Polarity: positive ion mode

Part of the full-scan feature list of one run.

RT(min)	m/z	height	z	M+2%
1.79	673.168	5.0e1	-	-
1.79	106.052	1.4e1	-	-
1.79	287.975	8.1e0	-	-
1.80	172.067	3.5e1	-	-
1.80	290.588	3.4e1	-	-
1.81	816.289	4.5e1	-	-
1.81	104.058	6.1e0	-	-
1.83	229.162	1.1e2	-	-
1.83	217.126	1.7e1	-	-
1.83	219.138	4.6e1	-	-
1.83	273.124	8.1e0	-	-
1.84	145.055	1.2e1	-	-
1.84	499.177	9.1e0	-	-
1.85	524.207	8.7e1	-	-
1.85	189.040	1.2e1	-	-
1.85	124.056	9.1e0	-	-
1.87	308.088	1.2e2	-	-
1.87	408.010	1.2e2	-	-
1.87	147.049	1.1e2	-	-
1.87	199.952	1.1e1	-	-
1.87	187.118	1.0e1	-	-
1.88	123.045	8.8e1	-	-
1.88	666.085	6.2e1	-	-
1.88	275.572	3.1e1	-	-
1.88	152.054	2.0e1	-	-
1.89	241.162	1.0e2	-	-
1.89	113.971	2.7e1	-	-
1.89	175.103	1.1e1	-	-
1.89	477.181	8.1e0	-	-
1.90	142.056	3.1e1	-	-
1.90	111.034	1.1e1	-	-
1.90	306.069	8.1e0	-	-
1.92	189.128	4.1e1	-	-
1.94	114.070	1.7e1	-	-
1.94	139.025	1.3e1	-	-
1.94	411.167	5.1e0	-	-
1.95	247.143	6.8e1	-	-
1.95	991.349	6.1e0	-	-
1.97	237.099	1.4e1	-	-
1.99	360.115	1.0e1	-	-
